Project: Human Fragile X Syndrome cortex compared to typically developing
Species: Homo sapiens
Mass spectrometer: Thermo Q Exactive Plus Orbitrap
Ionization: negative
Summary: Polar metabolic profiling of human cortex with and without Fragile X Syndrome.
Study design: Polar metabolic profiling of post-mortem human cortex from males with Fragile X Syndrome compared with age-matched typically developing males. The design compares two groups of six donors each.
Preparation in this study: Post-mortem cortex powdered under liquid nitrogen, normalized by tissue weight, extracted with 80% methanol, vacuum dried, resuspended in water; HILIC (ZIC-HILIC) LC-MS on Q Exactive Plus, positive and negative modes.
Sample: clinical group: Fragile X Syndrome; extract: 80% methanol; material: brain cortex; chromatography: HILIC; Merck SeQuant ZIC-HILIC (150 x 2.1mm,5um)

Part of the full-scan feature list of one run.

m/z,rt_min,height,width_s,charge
201.057,5.06,6.6e5,21,1
160.061,5.08,1.7e6,20,-
92.024,5.08,1.0e6,9,-
135.030,5.11,2.6e7,9,-
103.039,5.11,1.9e6,7,-
379.101,5.11,8.6e5,14,1
89.023,5.13,8.6e7,6,-
91.028,5.15,6.8e5,6,-
160.061,5.18,1.7e6,20,1
92.024,5.18,1.5e6,6,-
94.979,5.18,1.3e6,11,-
203.103,5.18,5.6e5,38,-
103.039,5.23,1.7e6,6,-
112.050,5.23,1.4e6,4,-
109.039,5.23,6.4e5,6,-
83.024,5.23,5.9e5,6,-
89.023,5.25,1.7e8,10,1
157.012,5.25,8.3e5,30,-
136.027,5.25,5.7e5,21,-
135.030,5.27,4.1e7,17,1
189.057,5.27,8.4e6,20,1
188.060,5.27,2.3e6,18,1
71.012,5.27,4.3e5,14,-
293.052,5.30,2.2e6,20,1
112.050,5.30,1.7e6,6,-
91.039,5.30,8.7e5,21,-
131.090,5.30,7.8e5,9,-
89.050,5.30,4.9e5,14,-
258.079,5.30,3.9e5,28,1
89.020,5.32,1.7e6,13,-
329.037,5.32,4.4e5,16,1
103.039,5.34,1.1e6,17,-
89.023,5.37,2.7e8,11,-
131.090,5.37,8.6e5,14,1
130.086,5.41,1.2e7,23,-
270.976,5.41,2.1e6,21,-
288.986,5.41,1.3e6,20,-
93.033,5.41,1.3e6,16,-
89.032,5.41,8.5e5,10,-
192.997,5.41,7.6e5,20,-
269.979,5.42,6.4e5,18,-
90.026,5.44,9.5e6,18,-
115.020,5.44,7.2e5,18,-
261.066,5.44,5.1e5,23,1
187.041,5.46,7.3e7,20,1
186.045,5.46,1.9e7,20,1
91.027,5.46,1.9e6,17,1
87.007,5.46,1.1e6,23,-
71.012,5.46,5.7e5,17,-
89.023,5.49,2.7e8,7,-
91.027,5.51,1.8e6,6,1
94.979,5.51,1.3e6,13,-
233.084,5.51,5.6e5,14,-
365.091,5.51,5.1e5,14,1
221.012,5.54,1.2e7,3,1
298.990,5.54,9.0e5,3,-
89.023,5.56,2.4e8,7,-
112.050,5.56,1.6e6,7,-
94.979,5.58,1.4e6,6,-
129.038,5.58,8.8e5,10,-
261.079,5.58,5.3e5,10,-
182.027,5.60,1.2e6,24,1
247.063,5.60,7.8e5,11,1
76.969,5.60,5.8e5,31,-
269.060,5.60,5.3e5,23,1
217.052,5.60,4.6e5,16,-
149.044,5.60,4.4e5,7,-
217.083,5.65,5.3e6,33,1
90.027,5.65,2.8e6,6,-
196.072,5.68,6.1e5,33,-
148.043,5.68,4.4e5,10,-
106.040,5.70,1.9e6,6,1
107.035,5.70,6.6e5,6,-
89.023,5.72,5.6e7,9,-
187.041,5.72,3.8e7,6,1
186.045,5.72,9.9e6,6,-
130.086,5.72,7.1e6,17,-
112.050,5.72,1.7e6,10,-
223.008,5.72,6.2e5,3,-
144.029,5.77,6.2e5,6,-
557.137,5.77,4.0e5,20,1
267.074,5.78,2.1e7,22,1
535.155,5.78,8.0e5,17,-
396.116,5.79,4.9e5,21,1
128.034,5.82,2.3e7,29,1
148.043,5.82,1.2e6,9,-
146.045,5.82,1.1e6,6,-
126.019,5.82,6.6e5,7,-
76.969,5.82,5.7e5,9,-
330.069,5.82,4.5e5,15,-
149.044,5.84,1.2e6,22,1
119.034,5.84,7.7e5,20,-
187.041,5.87,8.0e7,6,-
223.008,5.87,1.6e6,3,-
247.063,5.87,9.1e5,3,1
166.053,5.87,7.9e5,47,-
365.091,5.87,5.4e5,3,1
245.078,5.89,8.9e5,34,-
126.019,5.91,1.3e6,6,-
223.008,5.91,3.9e5,3,-
89.023,5.94,3.2e7,9,-
112.050,5.94,1.9e6,20,-
102.055,5.94,4.3e5,9,-
203.082,5.96,2.5e6,19,1
106.040,5.96,1.1e6,19,1
187.072,5.96,5.8e5,27,-
142.998,5.96,4.6e5,14,1
107.035,5.96,4.3e5,9,-
199.072,5.99,4.3e5,27,-
129.018,6.01,5.8e5,7,-
102.055,6.06,4.7e5,7,-
144.029,6.08,3.4e6,19,1
126.019,6.08,2.5e6,17,1
82.028,6.08,6.6e5,12,-
336.058,6.08,4.9e5,13,-
146.045,6.11,4.2e6,23,1
192.033,6.11,1.1e6,22,1
89.023,6.13,2.4e7,7,-
106.980,6.13,5.4e5,7,-
163.060,6.15,8.8e5,9,-
129.018,6.15,7.0e5,9,1
189.040,6.18,6.3e6,27,1
76.969,6.18,8.0e5,9,-
166.053,6.18,6.9e5,110,-
119.034,6.18,5.9e5,6,-
79.956,6.20,8.6e5,9,-
157.122,6.20,8.0e5,6,-
90.026,6.20,7.5e5,16,-
106.980,6.23,7.7e5,6,-
242.078,6.23,6.5e5,20,1
121.049,6.23,5.0e5,16,-
116.070,6.27,6.2e5,9,-
94.979,6.30,4.2e6,36,-
93.033,6.30,1.4e6,138,-
106.040,6.30,1.1e6,6,-
76.969,6.30,8.1e5,6,-
107.035,6.30,4.7e5,6,-
272.972,6.30,1.1e6,16,-
124.990,6.32,5.0e7,23,1
79.956,6.32,1.1e6,12,-
89.023,6.35,2.2e7,9,-
106.980,6.35,8.8e5,13,-
125.990,6.35,4.2e5,12,-
76.969,6.37,8.0e5,10,-
163.060,6.39,2.4e6,20,1
369.061,6.40,9.3e5,16,1
277.025,6.49,1.1e6,12,1
89.023,6.51,2.3e7,13,-
243.062,6.51,6.4e6,17,1
130.086,6.51,2.0e6,95,-
112.050,6.51,2.0e6,20,-
326.088,6.51,1.4e6,20,1
76.969,6.51,8.6e5,9,-
153.029,6.51,8.5e5,19,-
102.055,6.51,5.6e5,7,-
116.071,6.61,4.4e6,20,1
151.025,6.66,2.7e7,23,1
89.023,6.66,1.8e7,10,-
108.019,6.66,4.8e5,23,-
152.022,6.66,4.2e5,22,-
173.007,6.68,3.9e5,23,-
152.995,6.71,4.5e6,19,1
112.050,6.75,1.8e6,27,-
102.055,6.75,4.6e5,6,-
89.023,6.80,1.5e7,12,-
191.019,6.80,4.3e5,36,-
282.085,6.83,1.8e6,19,1
76.969,6.83,8.9e5,22,-
129.018,6.83,6.1e5,50,-
114.055,6.85,1.8e6,16,1
106.040,6.87,7.1e5,7,-
172.957,6.90,4.1e5,42,-
204.087,6.92,4.4e5,19,1
179.055,6.95,5.3e6,17,1
216.033,6.95,4.0e5,14,1
89.023,6.99,1.6e7,12,-
175.072,6.99,6.1e5,23,-
144.029,6.99,4.5e5,6,-
180.066,7.02,6.2e6,16,1
149.045,7.02,3.4e6,17,1
265.074,7.02,1.7e6,13,1
339.110,7.02,7.7e5,17,1
106.040,7.02,6.6e5,6,-
311.116,7.04,2.9e6,12,1
105.018,7.04,1.5e6,17,-
76.969,7.04,9.4e5,6,-
310.119,7.04,7.4e5,12,-
309.100,7.05,1.0e6,13,1
264.077,7.05,4.2e5,13,-
151.060,7.07,6.0e6,19,1
102.055,7.09,5.1e5,19,-
283.069,7.11,5.1e5,19,1
89.023,7.14,1.4e7,7,-
292.085,7.14,5.2e5,14,1
295.084,7.16,4.6e6,14,1
294.088,7.16,1.2e6,13,-
76.969,7.16,8.9e5,14,-
101.023,7.16,4.2e5,6,-
383.114,7.19,8.1e5,16,-
132.029,7.23,1.5e6,22,1
